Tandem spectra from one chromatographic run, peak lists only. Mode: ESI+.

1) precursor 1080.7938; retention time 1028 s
mz,intensity
231.1318,7
233.1082,16
291.2819,19
349.1976,5
464.9540,6
482.5350,5
552.3888,10
583.5211,5
742.9783,19
826.7950,17
922.9570,9
938.5840,6
939.8983,15
995.8961,6
997.3188,9
1021.0040,18
1026.8387,9
1044.6567,12
1045.4897,10
1052.6400,10
1063.7455,100
1076.7394,8

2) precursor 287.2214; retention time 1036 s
mz,intensity
141.1074,2
149.1501,3
172.9471,2
175.1843,3
177.0491,100
186.9984,2
189.0316,4
201.8710,3
213.1039,6
223.0384,6
224.9805,16
227.1757,8
228.9564,2
231.2416,3
241.2097,7
243.7244,5
246.1991,5
251.1725,8
256.2776,18
257.3233,2
269.2029,47
270.2038,3

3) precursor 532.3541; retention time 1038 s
mz,intensity
319.1088,4
375.1714,100
431.2340,85
487.2965,31
532.3555,5

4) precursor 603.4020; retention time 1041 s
mz,intensity
95.0854,4
104.1076,2
109.1006,3
111.1152,1
128.9532,2
133.0859,3
135.1169,3
146.9814,14
205.7657,1
213.9651,1
234.1695,2
265.2511,6
313.2730,3
315.3072,2
403.4477,1
425.2317,1
459.2470,73
518.3211,100
535.8723,2

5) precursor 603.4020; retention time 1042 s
mz,intensity
265.2966,3
301.2753,2
347.2040,1
363.0919,1
483.9083,3
485.5221,2
500.2359,1
503.0214,1
518.3357,100
519.2801,2
521.4951,2
544.4420,5
545.3295,3
547.1880,2
551.8616,3
557.3155,2
558.2056,1
560.4130,4
567.2749,2
569.6187,2
585.4260,7
586.5206,9

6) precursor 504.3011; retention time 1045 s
mz,intensity
363.2201,100
459.3042,2
486.2886,11
487.2444,17

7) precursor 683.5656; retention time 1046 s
mz,intensity
198.1318,30
210.2103,20
263.2331,23
280.2208,45
294.1603,92
296.2102,27
297.2259,22
354.2020,38
386.2645,59
421.3013,24
479.4576,20
507.5545,23
521.3265,19
589.6072,25
601.6847,17
607.5544,69
623.6333,17
625.5242,100
638.5355,51
640.2551,18
665.2514,83
666.2123,22

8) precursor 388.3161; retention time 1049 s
mz,intensity
148.9689,6
215.2436,5
226.9876,7
235.1081,10
237.2943,8
245.1908,9
247.1984,10
265.1892,8
272.9063,5
276.3100,8
299.1400,7
303.2701,24
304.2398,16
314.3284,11
323.9944,5
325.2981,16
327.9864,12
330.1440,9
343.2318,100
352.2827,6
370.3839,17
371.3351,37

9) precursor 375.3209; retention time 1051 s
mz,intensity
107.0507,14
109.1071,3
111.0920,4
125.0513,8
134.9655,26
142.0581,7
152.9882,18
155.0546,8
170.0300,10
172.0426,38
173.1035,5
188.0373,77
216.1514,13
217.1154,4
233.2096,7
263.0125,2
290.0256,3
319.0639,100
320.0196,3
330.1620,6
357.3865,9
358.2458,3

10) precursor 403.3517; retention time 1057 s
mz,intensity
106.8497,6
109.1277,5
115.0731,4
119.0844,8
250.7784,4
283.2632,36
284.2663,100
334.8194,4
349.0440,5
385.2623,5
385.3126,5

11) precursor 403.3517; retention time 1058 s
mz,intensity
185.1400,5
197.1914,7
267.1901,6
273.0716,10
283.2729,59
284.2426,100
319.1828,5
329.1441,27
333.2795,7
340.2559,21
345.2536,15
353.1987,7
357.2604,9
358.2043,30
359.2150,10
361.1462,11
371.1964,7
372.4011,5
373.3733,6
385.2613,27
386.2526,28
387.4329,7

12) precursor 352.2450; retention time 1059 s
mz,intensity
113.0640,14
165.1633,77
166.0851,19
178.0376,12
187.0948,18
193.1051,48
194.0785,89
209.2109,17
210.1254,42
212.1907,14
218.1249,13
239.0410,29
267.0657,9
270.2777,9
282.1339,11
293.0685,9
306.2291,100
307.3739,38
334.3505,71
335.3588,23
349.0860,14
350.4020,64

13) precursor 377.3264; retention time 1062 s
mz,intensity
108.0818,14
111.1052,15
125.0932,19
135.0670,22
136.0489,18
137.0587,16
156.0858,19
170.0786,12
171.0652,16
172.0762,43
173.1120,21
174.1260,26
188.1282,42
189.1459,45
190.1400,57
195.0367,47
217.0928,16
317.1198,16
321.0440,14
332.1362,25
359.2996,100
360.2490,17

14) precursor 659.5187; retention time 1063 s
mz,intensity
193.9830,8
459.3805,17
460.2159,18
474.3052,15
485.3044,9
518.4119,10
535.1528,13
561.6070,11
574.2009,11
586.3575,13
595.3507,8
596.3708,15
597.2685,10
598.2546,10
599.3242,9
600.2635,12
615.5422,14
616.5419,20
641.3469,82
642.5198,100
650.5263,9
651.2547,14

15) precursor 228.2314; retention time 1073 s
mz,intensity
71.0889,16
88.0995,99
97.0019,13
98.1038,7
135.1516,6
144.1897,53
153.1834,22
157.1653,10
158.1661,18
158.9343,5
172.2059,15
193.0703,25
209.0370,29
210.2021,100
211.1376,53
212.0068,7

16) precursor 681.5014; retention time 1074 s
mz,intensity
177.1007,15
183.9480,24
294.2473,21
311.2943,23
312.2256,17
325.2839,16
341.3570,18
342.1919,20
381.8581,17
498.1345,52
518.4667,20
519.3429,51
540.4436,47
545.5352,17
581.4446,26
596.3202,16
605.4888,23
623.5090,87
645.2530,35
649.5836,23
663.4187,100
673.1149,23

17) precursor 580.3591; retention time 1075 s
mz,intensity
124.8990,2
183.9690,100
184.9415,2
342.1514,1
439.3496,11
477.2141,8
478.3933,2
498.4076,1
520.3535,1
522.3491,2
525.1940,2
535.4931,2
541.1945,1
562.4268,8
563.3666,2
571.5146,4

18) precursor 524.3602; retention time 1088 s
mz,intensity
104.1069,5
105.1104,1
184.0731,100
185.0767,25
186.0775,18
506.3494,3

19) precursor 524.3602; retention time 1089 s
mz,intensity
183.9748,70
185.0543,29
186.0787,15
504.3091,4
506.3169,100

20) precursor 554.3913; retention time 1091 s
mz,intensity
326.1943,1
327.2289,2
413.2894,100
496.3364,55
509.3681,4
536.3475,10
537.3938,4

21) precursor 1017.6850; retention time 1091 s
mz,intensity
104.1070,19
124.9998,2
184.0732,100
258.1097,1
478.3289,4
496.3398,20
504.3451,1
522.3555,5

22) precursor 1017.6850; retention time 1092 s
mz,intensity
478.3516,14
496.3581,100
497.3676,2
504.3505,11
510.4174,8
521.4532,2
522.3762,97
523.3715,1
536.3525,5
625.4462,47
679.4696,8
958.7175,2

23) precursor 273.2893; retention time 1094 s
mz,intensity
97.1008,18
113.1392,21
119.0930,18
127.0812,20
196.1115,100
201.0442,23
219.0576,28
255.1741,72
255.2083,43
273.2916,32

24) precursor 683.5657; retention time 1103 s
mz,intensity
172.1174,20
198.1493,38
210.1719,19
212.1567,14
256.2108,28
269.2868,13
276.2927,15
277.1950,20
280.2700,51
282.3172,14
292.2780,19
294.2241,68
296.3006,22
354.3350,42
386.3270,24
498.4577,17
607.5171,51
625.4247,100
633.4127,23
638.3618,42
665.4514,28
674.5019,18

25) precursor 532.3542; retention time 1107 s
mz,intensity
391.3374,6
431.1921,22
469.3208,1
487.2461,100
488.1558,1
514.2836,1
515.3757,2

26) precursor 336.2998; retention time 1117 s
mz,intensity
89.0537,9
109.0372,3
147.9859,9
190.1061,8
194.1700,5
204.1107,5
205.2088,11
206.2352,7
264.1773,7
277.3325,6
278.2058,6
280.1037,14
283.2618,15
291.0755,5
294.0941,6
301.2789,8
318.2663,33
319.2711,100

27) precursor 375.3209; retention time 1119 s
mz,intensity
93.0864,3
107.0530,6
109.0876,4
111.0982,3
125.0534,16
135.0356,13
142.0294,28
143.0503,2
144.1109,2
153.0397,5
155.0447,30
170.0988,8
171.1621,16
172.0790,81
173.0856,12
188.1152,100
215.0962,2
216.1066,35
217.1328,28
261.1570,6
284.2704,5
330.3045,2

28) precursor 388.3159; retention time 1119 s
mz,intensity
125.1034,4
163.0596,26
165.0240,4
188.0319,7
201.1751,11
229.2234,14
264.1153,3
272.0917,4
283.3267,7
297.2992,18
304.2803,4
306.2012,5
309.2699,6
312.2389,3
325.2673,45
328.2103,7
332.3675,4
343.1997,100
344.0577,16
353.4011,5
370.2789,98
371.2628,41

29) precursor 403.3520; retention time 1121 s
mz,intensity
99.0456,2
117.0697,4
119.0852,3
121.1020,3
128.8726,2
134.8853,2
175.1920,2
194.0988,3
250.0597,2
268.3005,5
283.2628,30
284.2660,100
362.8751,2

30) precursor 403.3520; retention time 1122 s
mz,intensity
123.0941,6
161.8140,4
255.1367,8
283.2436,31
284.2176,100
313.0905,4
315.3799,7
329.0777,11
331.2220,6
341.3546,5
342.8229,4
344.1588,4
345.2659,5
347.2780,6
349.3745,6
357.3244,6
359.2729,4
361.3200,4
371.2767,5
375.4245,4
385.2507,24
386.2846,13

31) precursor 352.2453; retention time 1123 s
mz,intensity
164.9852,7
173.0016,9
193.0249,5
194.0616,15
196.1592,6
234.2348,8
237.9818,8
240.0466,10
273.3422,8
280.2877,3
289.0966,11
292.7910,3
296.1124,4
299.2682,13
306.1314,10
317.1613,9
325.0016,6
334.3757,76
335.2252,100

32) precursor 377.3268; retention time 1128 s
mz,intensity
133.0486,15
170.1137,6
177.1990,11
195.0160,71
233.1258,12
248.9617,9
251.0251,13
271.1036,16
276.1299,8
281.3138,8
293.3536,10
295.1869,6
301.2616,9
317.1537,23
319.0893,12
320.0812,9
321.0569,13
333.0092,6
335.1024,9
341.0476,15
359.2008,100
360.1618,8

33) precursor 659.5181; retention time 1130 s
mz,intensity
183.9687,11
270.8993,22
419.4975,9
442.3439,9
459.2886,12
474.5451,9
494.0203,7
511.4822,7
518.3958,12
519.4500,8
527.2971,8
566.0298,17
572.1881,10
583.1274,10
598.5361,21
599.3285,26
603.1605,8
615.3426,11
616.3427,14
641.2642,44
642.4913,100
650.7316,18

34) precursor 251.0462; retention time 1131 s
mz,intensity
111.1301,23
117.0863,14
123.0828,36
127.0357,41
136.9311,29
145.0481,24
149.0880,32
163.1751,25
171.0873,12
175.0044,67
193.1304,27
207.0839,35
208.0652,42
222.9897,60
233.0557,100

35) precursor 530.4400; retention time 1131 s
mz,intensity
109.1006,1
110.0598,1
133.0855,1
291.2780,1
300.9087,1
305.0470,1
319.2870,1
343.1247,1
389.3043,17
512.2657,2
530.4409,100

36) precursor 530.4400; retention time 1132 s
mz,intensity
209.0954,1
294.1080,1
359.1872,3
389.2859,100
420.1833,1
439.5020,1
445.3093,3
448.1922,1
449.3333,1
466.5427,1
467.4392,9
470.2355,3
474.2011,4
485.2486,33
487.0261,2
495.4924,2
512.3196,24
513.4182,6
521.4807,1

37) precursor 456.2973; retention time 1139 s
mz,intensity
271.0796,1
313.2624,5
314.2365,4
315.1990,15
393.2898,3
395.3557,1
411.2627,10
436.3210,6
437.4558,2
438.2514,100
439.1926,2

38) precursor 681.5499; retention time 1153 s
mz,intensity
292.2248,20
305.8789,10
325.1880,11
341.2395,24
384.2736,12
415.2221,16
438.2941,9
583.5005,9
593.2768,9
596.4524,25
605.6635,9
606.8184,14
612.0682,12
618.4083,10
620.3032,14
623.4960,100
649.5889,10
663.3888,52
664.0948,15
672.5730,27
673.1815,21
681.5538,80

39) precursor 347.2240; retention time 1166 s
mz,intensity
142.1895,2
170.0558,15
204.1219,2
206.0485,33
208.1960,4
264.1292,46
330.1845,100
331.0771,1
347.2262,35

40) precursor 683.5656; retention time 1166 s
mz,intensity
106.8483,5
109.1022,6
133.0860,4
133.0997,4
170.1336,4
172.1331,9
184.0733,4
196.1669,5
277.2159,4
297.2778,14
311.2948,18
312.2968,7
433.4266,4
504.7919,4
518.1454,4
525.1725,5
526.1815,14
581.2425,16
582.2455,100
637.2936,5
638.3076,44
653.5114,4

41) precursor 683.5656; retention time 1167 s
mz,intensity
211.1806,5
292.3169,5
294.3477,11
296.1682,6
297.3583,10
311.3849,4
386.4207,5
417.0078,10
465.2609,4
498.5646,6
511.4514,7
521.2962,7
563.3779,4
582.4863,7
585.5798,4
607.4171,8
624.4281,6
625.6074,27
637.4292,9
638.3240,100
639.2095,11
665.5555,23

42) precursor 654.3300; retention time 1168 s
mz,intensity
128.9538,3
155.0112,3
164.9290,3
184.0726,4
219.1747,3
220.1770,6
221.1793,3
282.9949,3
283.2632,9
297.2782,6
311.2950,7
341.3042,47
367.1656,3
368.1691,3
369.1824,8
370.1853,10
465.2339,27
513.3653,3
549.1362,2
567.2656,100
597.2354,4
598.2399,19

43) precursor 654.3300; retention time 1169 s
mz,intensity
221.1378,2
283.2402,5
297.1873,3
298.2844,3
311.2643,6
337.3345,4
347.9607,3
369.1552,13
370.0828,6
388.0023,2
439.0689,3
469.3455,6
513.3958,4
537.3628,2
556.2833,2
567.3016,100
592.8465,5
595.5267,4
596.9783,8
598.2293,82
636.2950,16
637.1027,2

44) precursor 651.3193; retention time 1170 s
mz,intensity
203.1031,7
219.1089,48
283.2680,1
311.3256,1
341.3921,2
433.2166,1
595.2466,100
595.9287,4

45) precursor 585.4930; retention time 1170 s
mz,intensity
120.0922,1
133.0859,4
169.1296,1
170.1537,100
200.0634,1
213.1940,1
231.2147,2
275.1784,1
338.9100,1
339.2997,96
421.6927,1
445.2881,3
499.2106,27
548.6111,3
556.2335,2

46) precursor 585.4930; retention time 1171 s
mz,intensity
339.2846,100
341.3734,6
342.3803,5
343.2931,9
416.4456,2
423.2323,1
427.2604,1
444.4433,3
499.3599,2
522.4523,1
527.2430,2
534.8488,1
540.4748,4
542.0065,1
543.2658,2
549.0344,1
550.0751,1
556.2158,6
565.2867,3
567.2953,49
568.3344,8
577.1366,1

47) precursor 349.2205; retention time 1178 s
mz,intensity
99.0930,1
123.1139,1
142.1310,2
144.1407,4
170.0386,13
171.1748,1
206.2330,5
207.1026,4
208.0620,36
233.1434,2
265.1392,3
266.1361,38
266.8488,1
285.1260,1
304.1949,1
313.3271,2
331.3105,14
332.1773,100

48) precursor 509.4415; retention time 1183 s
mz,intensity
109.0603,2
230.1576,82
233.0871,2
281.3254,3
338.1344,5
368.4275,10
421.3095,24
422.2757,100
423.2860,3
433.4268,22
446.4115,2
449.2430,7
451.3793,6
453.1692,24
463.3567,6
464.3903,2
465.4857,5
473.3087,2
481.3677,3
491.4024,32
492.0628,2
497.7156,5

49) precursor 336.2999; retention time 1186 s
mz,intensity
93.0053,5
107.9763,5
133.1735,4
147.1072,4
157.0155,8
158.0743,7
162.9497,5
164.0984,6
193.1984,5
196.0352,11
201.1712,13
220.2729,9
221.2754,7
237.2696,12
265.3274,4
276.1033,5
277.2453,5
294.2769,4
301.2825,57
308.2219,28
318.1909,100
319.2561,80

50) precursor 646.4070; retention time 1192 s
mz,intensity
183.9922,100
184.8692,7
264.2773,4
287.1917,3
289.2591,7
294.0850,4
307.1615,5
354.3743,3
390.1978,3
408.2845,13
456.3315,3
463.4817,5
465.1919,6
466.2796,4
503.3522,5
505.4043,8
516.2477,7
520.1411,3
526.5411,3
587.2514,15
628.5352,19
629.4785,6

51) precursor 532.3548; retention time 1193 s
mz,intensity
263.0447,1
281.1289,2
319.1089,15
375.1714,100
391.3098,3
431.2341,27
473.2654,1
487.2966,4

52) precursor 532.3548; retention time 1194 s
mz,intensity
375.2694,2
389.4168,1
390.4027,3
391.3614,5
431.1918,18
471.2629,2
473.2364,2
486.1554,2
487.2488,100
488.0883,4
489.3885,2
497.3419,1
513.8436,4
514.4990,22
522.8755,1
532.3510,40

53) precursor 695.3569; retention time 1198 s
mz,intensity
297.2674,1
309.2444,9
311.3148,8
337.3147,2
339.2093,1
359.1134,1
428.2660,2
454.1937,2
507.4178,2
512.5303,2
598.2372,3
599.3047,2
610.3495,2
612.3241,1
635.4518,1
636.5112,1
637.4658,2
639.2120,10
662.6887,2
676.5370,2
677.5328,8
695.3665,100

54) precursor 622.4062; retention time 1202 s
mz,intensity
184.0505,100
295.1195,13
322.2773,21
366.0368,14
372.1537,13
382.0459,11
385.3027,24
433.9612,15
435.1843,32
448.2550,14
461.3058,27
481.3441,23
496.4810,88
510.0572,28
524.3422,25
534.8173,11
540.0818,21
565.2179,38
566.1649,12
580.3000,24
593.1391,33
604.3423,36

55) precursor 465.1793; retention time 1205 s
mz,intensity
113.1535,2
123.0730,2
171.0505,2
172.1002,4
195.0992,2
212.9795,28
237.2809,2
258.9709,100
283.1943,3
310.2959,3
313.2599,2
314.2627,4
341.2045,5
405.2310,2
407.3506,3
409.1008,41
420.3148,10
421.3823,4
424.7839,2
446.3965,17
447.3560,14
448.4129,3

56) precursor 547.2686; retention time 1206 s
mz,intensity
220.9713,3
258.1228,2
267.0500,2
271.2549,2
305.2111,5
341.4032,2
435.3065,3
459.1263,2
461.2579,2
463.3542,2
466.0857,2
483.4461,2
484.4424,2
485.5710,3
487.1833,4
488.1902,2
491.2613,100
504.3291,2
529.2803,10
530.2847,10
532.0839,4
538.4137,5

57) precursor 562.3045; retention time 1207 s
mz,intensity
263.0381,11
296.1993,12
312.6696,11
313.2830,41
332.0845,18
333.1016,16
401.1617,14
433.1709,41
438.4331,20
459.8574,17
464.4718,23
477.2915,19
497.1421,17
503.0154,10
504.3930,33
506.1595,50
507.1317,64
516.8474,12
519.1599,11
543.1857,31
544.4325,100
545.8297,11

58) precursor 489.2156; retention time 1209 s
mz,intensity
377.0358,37
433.0995,100
434.0533,6
471.4188,5

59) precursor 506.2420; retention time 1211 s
mz,intensity
222.2019,11
281.8652,11
421.0573,42
421.9442,32
447.2898,19
450.1570,7
450.9528,55
488.7185,100
489.4522,40

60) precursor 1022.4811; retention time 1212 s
mz,intensity
367.0183,18
441.3674,19
517.5916,13
729.3550,18
771.7960,28
878.4702,13
881.3197,16
889.8113,18
900.4104,24
902.5325,20
935.4784,39
937.4938,64
965.5475,19
975.6248,24
984.6425,13
986.7323,41
988.4316,25
989.6425,17
990.6403,23
998.1642,17
1004.5237,100
1005.7662,13

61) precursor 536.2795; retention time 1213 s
mz,intensity
149.0448,14
167.0552,4
184.0732,12
221.0841,3
223.0648,2
244.9976,5
247.0021,3
280.1180,2
281.0510,15
299.0615,24
321.0283,3
322.0322,5
323.0336,6
344.9762,6
359.0277,3
377.0915,7
378.0947,23
379.0968,33
415.0361,8
433.1508,6
434.1571,41
435.1594,100

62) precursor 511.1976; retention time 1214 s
mz,intensity
283.0300,2
341.3091,2
455.0779,100
465.5326,1
492.1095,1
493.3649,3

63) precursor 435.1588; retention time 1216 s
mz,intensity
154.1530,3
171.0727,4
210.9532,2
217.1216,5
223.9836,3
224.9955,5
244.9643,4
245.9310,5
246.9182,9
279.0483,7
280.1010,6
281.0465,16
320.9179,8
322.0132,9
322.9548,30
324.9171,5
337.2114,4
377.0856,2
378.0830,25
379.0725,100
417.2272,4
418.3307,4

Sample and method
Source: Mus musculus
Mass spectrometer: LTQ Orbitrap Velos
Study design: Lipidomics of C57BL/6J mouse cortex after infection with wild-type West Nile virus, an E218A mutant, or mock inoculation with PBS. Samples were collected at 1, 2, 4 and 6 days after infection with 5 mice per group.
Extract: MPLEx chloroform/methanol, lipid phase
Treatment: West Nile virus E218A mutant
Time: 1 days
Method: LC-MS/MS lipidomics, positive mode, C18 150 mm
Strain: C57BL/6J
Material: brain cortex
Dataset: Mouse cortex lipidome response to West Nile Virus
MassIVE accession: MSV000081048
